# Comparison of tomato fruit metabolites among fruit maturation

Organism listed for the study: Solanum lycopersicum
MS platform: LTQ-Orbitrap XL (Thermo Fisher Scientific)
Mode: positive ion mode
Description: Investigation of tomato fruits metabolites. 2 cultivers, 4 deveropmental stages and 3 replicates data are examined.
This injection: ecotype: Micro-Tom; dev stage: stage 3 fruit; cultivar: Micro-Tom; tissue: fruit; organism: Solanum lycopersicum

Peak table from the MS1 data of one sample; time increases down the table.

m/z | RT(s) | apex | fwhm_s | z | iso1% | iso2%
102.091 | 10 | 9.9e5 | 22 | - | - | -
121.122 | 22 | 8.2e5 | 24 | - | - | -
102.091 | 28 | 9.7e5 | 8 | - | - | -
121.122 | 30 | 8.6e5 | 8 | - | - | -
102.091 | 34 | 9.3e5 | 14 | - | - | -
121.122 | 34 | 9.1e5 | 13 | - | - | -
103.112 | 34 | 4.9e5 | 18 | - | - | -
110.009 | 42 | 2.9e7 | 4 | 1 | 5 | 19
152.036 | 42 | 4.3e6 | 5 | 1 | 14 | 9
146.165 | 42 | 2.3e6 | 6 | 1 | 8 | -
258.998 | 42 | 7.7e5 | 5 | - | - | -
268.948 | 42 | 7.3e5 | 6 | - | - | -
309.974 | 42 | 4.2e5 | 5 | - | - | -
170.066 | 43 | 2.0e7 | 6 | 1 | 6 | 15
223.989 | 43 | 1.3e7 | 5 | 1 | 25 | 28
153.033 | 43 | 7.0e6 | 6 | 1 | 5 | -
156.014 | 43 | 5.7e6 | 6 | 1 | 4 | 14
128.019 | 43 | 5.3e6 | 6 | 1 | 4 | 15
111.010 | 43 | 5.3e6 | 5 | - | - | -
129.040 | 43 | 4.9e6 | 5 | 1 | 4 | 14
265.016 | 43 | 4.2e6 | 5 | 1 | 28 | 32
239.967 | 43 | 3.2e6 | 5 | 1 | 13 | 13
284.047 | 43 | 2.9e6 | 5 | 1 | 26 | 27
167.013 | 43 | 2.9e6 | 6 | 1 | 4 | -
171.067 | 43 | 2.6e6 | 6 | 1 | 11 | 7
152.038 | 43 | 2.6e6 | 6 | - | - | -
242.000 | 43 | 2.4e6 | 5 | 1 | 25 | 28
243.020 | 43 | 2.1e6 | 5 | 1 | 25 | 28
169.046 | 43 | 2.0e6 | 5 | 1 | 8 | 14
189.097 | 43 | 1.4e6 | 6 | 1 | 7 | 14
123.040 | 43 | 1.4e6 | 6 | 1 | 13 | 15
200.973 | 43 | 1.3e6 | 5 | - | - | -
147.050 | 43 | 1.2e6 | 6 | 1 | 10 | 14
182.962 | 43 | 1.2e6 | 5 | - | - | -
132.998 | 43 | 1.1e6 | 6 | 1 | 11 | 15
102.034 | 43 | 1.1e6 | 6 | - | - | -
114.988 | 43 | 1.1e6 | 6 | 1 | 12 | 12
198.940 | 43 | 9.4e5 | 6 | - | - | -
171.992 | 43 | 9.0e5 | 6 | - | - | -
105.003 | 43 | 8.9e5 | 6 | 1 | 11 | 19
157.015 | 43 | 7.0e5 | 6 | 1 | 9 | -
186.044 | 43 | 6.8e5 | 6 | - | - | -
129.020 | 43 | 6.6e5 | 6 | - | - | -
261.031 | 43 | 5.7e5 | 5 | 1 | 25 | -
151.038 | 43 | 5.7e5 | 6 | - | - | -
197.041 | 43 | 5.0e5 | 6 | - | - | -
188.077 | 43 | 4.7e5 | 6 | - | - | -
145.017 | 43 | 4.5e5 | 5 | - | - | -
303.077 | 43 | 4.2e5 | 5 | - | - | -
110.009 | 44 | 4.1e7 | 6 | 1 | 3 | 13
152.036 | 44 | 6.3e6 | 6 | 1 | 10 | 6
125.986 | 44 | 5.0e6 | 5 | 1 | 2 | -
175.045 | 44 | 1.1e6 | 6 | 1 | 12 | 9
130.040 | 44 | 6.8e5 | 6 | - | - | -
151.032 | 44 | 6.7e5 | 6 | - | - | -
112.087 | 45 | 5.9e5 | 6 | - | - | -
189.160 | 48 | 1.4e6 | 6 | - | - | -
147.076 | 49 | 5.6e5 | 7 | - | - | -
273.136 | 49 | 5.2e5 | 7 | - | - | -
185.032 | 51 | 3.6e6 | 5 | 1 | 5 | -
543.132 | 51 | 1.7e6 | 6 | 1 | 19 | 7
282.087 | 51 | 1.1e6 | 4 | - | - | -
142.026 | 51 | 6.5e5 | 4 | - | - | -
175.119 | 51 | 5.1e5 | 6 | - | - | -
219.026 | 52 | 3.4e7 | 5 | 1 | 7 | 7
399.144 | 52 | 7.0e5 | 5 | - | - | -
203.053 | 52 | 7.0e5 | 5 | - | - | -
249.037 | 52 | 4.3e5 | 7 | - | - | -
192.055 | 52 | 4.1e5 | 5 | - | - | -
381.079 | 53 | 5.2e7 | 11 | 1 | 14 | 7
104.071 | 53 | 2.6e7 | 7 | 1 | 5 | -
104.107 | 53 | 9.1e6 | 7 | 1 | 9 | -
723.196 | 53 | 4.2e6 | 6 | 1 | 26 | 6
446.187 | 53 | 3.7e6 | 5 | 1 | 16 | -
490.177 | 53 | 1.2e6 | 6 | 1 | 17 | -
1065.312 | 53 | 1.1e6 | 3 | 1 | 39 | 13
160.097 | 53 | 1.1e6 | 10 | 1 | 10 | -
266.123 | 53 | 5.9e5 | 5 | - | - | -
365.105 | 53 | 5.8e5 | 14 | - | - | -
138.055 | 55 | 1.4e7 | 5 | 1 | 7 | -
148.060 | 55 | 5.1e6 | 5 | 1 | 7 | 31
134.045 | 55 | 3.5e6 | 6 | - | - | -
286.092 | 55 | 1.9e6 | 5 | 1 | 13 | -
116.071 | 55 | 1.7e6 | 5 | 1 | 6 | -
131.118 | 55 | 8.7e5 | 5 | - | - | -
161.092 | 55 | 8.3e5 | 5 | - | - | -
205.118 | 55 | 5.5e5 | 3 | - | - | -
124.039 | 55 | 4.8e5 | 5 | - | - | -
308.091 | 56 | 1.5e7 | 6 | 1 | 11 | 4
147.076 | 56 | 9.4e6 | 6 | 1 | 5 | -
348.070 | 56 | 8.3e6 | 5 | 1 | 10 | -
130.050 | 56 | 3.7e6 | 6 | 1 | 6 | -
118.086 | 56 | 2.5e6 | 8 | 1 | 7 | -
244.093 | 56 | 2.2e6 | 5 | 1 | 10 | -
268.104 | 56 | 1.6e6 | 5 | 1 | 12 | -
112.051 | 56 | 1.4e6 | 5 | - | - | -
361.053 | 56 | 9.8e5 | 21 | - | - | -
251.070 | 56 | 7.4e5 | 5 | - | - | -
130.086 | 56 | 6.9e5 | 5 | - | - | -
256.082 | 56 | 6.5e5 | 5 | - | - | -
179.049 | 56 | 5.9e5 | 5 | - | - | -
915.223 | 56 | 5.8e5 | 11 | - | - | -
332.134 | 56 | 5.3e5 | 5 | - | - | -
650.207 | 56 | 5.2e5 | 3 | - | - | -
284.099 | 56 | 4.3e5 | 5 | - | - | -
189.123 | 56 | 4.2e5 | 5 | - | - | -
476.161 | 57 | 3.2e6 | 15 | 1 | 18 | 3
193.034 | 57 | 1.5e6 | 5 | - | - | -
175.024 | 57 | 1.2e6 | 10 | - | - | -
163.060 | 57 | 8.9e5 | 19 | - | - | -
102.055 | 57 | 5.0e5 | 15 | - | - | -
184.073 | 57 | 4.8e5 | 10 | - | - | -
230.990 | 58 | 4.7e7 | 9 | 1 | 7 | 7
147.077 | 58 | 8.4e6 | 5 | 1 | 6 | 1
134.045 | 58 | 7.7e6 | 5 | 1 | 5 | 2
148.061 | 58 | 5.8e6 | 5 | 1 | 6 | 27
130.050 | 58 | 4.2e6 | 11 | 1 | 5 | -
573.106 | 58 | 1.1e6 | 12 | 1 | 18 | 9
116.034 | 58 | 1.0e6 | 11 | 1 | 5 | -
145.050 | 58 | 1.0e6 | 11 | 1 | 7 | -
215.016 | 58 | 1.0e6 | 9 | 1 | 6 | -
423.017 | 58 | 9.0e5 | 8 | 1 | 11 | 5
127.039 | 58 | 8.0e5 | 29 | - | - | -
326.072 | 58 | 6.1e5 | 8 | 1 | 9 | -
250.038 | 58 | 6.0e5 | 5 | - | - | -
182.081 | 59 | 9.9e5 | 7 | 1 | 10 | -
176.092 | 59 | 7.0e5 | 17 | 1 | 9 | -
121.065 | 59 | 4.6e5 | 8 | - | - | -
133.061 | 59 | 4.3e5 | 13 | - | - | -
138.091 | 59 | 4.2e5 | 7 | - | - | -
120.066 | 59 | 4.0e5 | 9 | - | - | -
134.045 | 60 | 7.3e6 | 13 | 1 | 5 | 1
407.031 | 60 | 5.8e5 | 18 | 1 | 11 | 16
587.094 | 60 | 5.6e5 | 14 | 1 | 22 | 16
611.062 | 60 | 5.3e5 | 8 | 1 | 22 | 13
460.973 | 60 | 4.2e5 | 9 | 1 | 11 | 18
557.120 | 61 | 6.7e5 | 13 | 1 | 21 | 14
325.113 | 65 | 1.9e6 | 19 | 1 | 12 | 2
343.123 | 65 | 1.3e6 | 17 | 1 | 14 | 2
132.102 | 65 | 1.0e6 | 5 | - | - | -
360.150 | 66 | 4.5e6 | 14 | 1 | 13 | 2
198.097 | 67 | 5.0e5 | 22 | 1 | 6 | -
132.102 | 69 | 1.3e6 | 9 | - | - | -
102.091 | 69 | 8.3e5 | 15 | - | - | -
180.087 | 69 | 4.7e5 | 25 | 1 | 6 | -
340.124 | 72 | 1.3e6 | 9 | 1 | 13 | -
121.122 | 72 | 9.2e5 | 11 | - | - | -
235.180 | 74 | 1.7e6 | 15 | 1 | 14 | -
177.039 | 75 | 1.5e6 | 6 | 1 | 6 | -
121.122 | 76 | 1.0e6 | 18 | - | - | -
103.112 | 76 | 5.2e5 | 54 | - | - | -
193.034 | 77 | 9.1e6 | 4 | 1 | 6 | 1
244.093 | 77 | 5.9e5 | 6 | - | - | -
112.051 | 77 | 5.6e5 | 6 | - | - | -
308.091 | 79 | 2.0e7 | 5 | 1 | 11 | 4
210.061 | 79 | 1.8e7 | 10 | 1 | 6 | 1
348.070 | 79 | 1.1e7 | 5 | 1 | 11 | 1
175.024 | 79 | 6.8e6 | 6 | 1 | 7 | 1
150.058 | 79 | 2.5e6 | 4 | 1 | 5 | 7
130.050 | 79 | 1.7e6 | 3 | 1 | 7 | -
147.029 | 79 | 1.2e6 | 6 | 1 | 7 | -
364.065 | 79 | 1.1e6 | 6 | 1 | 11 | -
129.018 | 79 | 1.0e6 | 5 | - | - | -
251.070 | 79 | 8.7e5 | 5 | - | - | -
179.049 | 79 | 8.5e5 | 5 | - | - | -
157.013 | 79 | 6.6e5 | 6 | - | - | -
324.050 | 79 | 5.5e5 | 5 | - | - | -
133.032 | 79 | 4.3e5 | 5 | - | - | -
385.061 | 79 | 4.3e5 | 6 | 1 | 14 | -
162.076 | 80 | 1.4e6 | 5 | 1 | 8 | -
322.077 | 80 | 5.0e5 | 5 | - | - | -
308.021 | 81 | 5.5e5 | 11 | 2 | 20 | -
113.035 | 82 | 1.1e6 | 5 | - | - | -
438.981 | 82 | 9.0e5 | 16 | 1 | 12 | 10
409.019 | 83 | 1.1e6 | 13 | 1 | 13 | -
245.077 | 83 | 1.1e6 | 5 | 1 | 10 | -
360.150 | 83 | 6.0e5 | 13 | - | - | -
437.973 | 83 | 4.4e5 | 14 | - | - | -
284.134 | 85 | 1.1e6 | 7 | 1 | 10 | -
132.102 | 86 | 6.8e6 | 7 | 1 | 11 | -
182.081 | 88 | 1.2e6 | 4 | 1 | 21 | -
176.055 | 88 | 1.1e6 | 7 | 1 | 7 | -
188.055 | 89 | 6.1e5 | 7 | 1 | 8 | -
182.081 | 90 | 2.6e6 | 5 | 1 | 10 | -
165.055 | 90 | 4.4e5 | 6 | 1 | 12 | -
121.065 | 92 | 4.4e5 | 5 | - | - | -
138.091 | 92 | 4.1e5 | 5 | - | - | -
132.102 | 94 | 1.7e7 | 5 | 1 | 0 | -
294.118 | 94 | 6.3e5 | 9 | 1 | 12 | -
136.062 | 95 | 1.5e6 | 5 | 1 | 5 | -
133.105 | 95 | 1.1e6 | 10 | 1 | 3 | -
102.091 | 95 | 7.2e5 | 6 | - | - | -
268.104 | 97 | 2.7e7 | 9 | 1 | 11 | 1
132.102 | 97 | 1.6e7 | 5 | 1 | 0 | 1
269.101 | 97 | 4.6e5 | 9 | - | - | -
121.065 | 98 | 2.4e6 | 9 | 1 | 9 | -
138.091 | 98 | 2.1e6 | 9 | 1 | 9 | -
121.122 | 98 | 6.9e5 | 7 | - | - | -
339.155 | 99 | 8.6e5 | 9 | 1 | 20 | -
102.091 | 103 | 7.7e5 | 13 | - | - | -
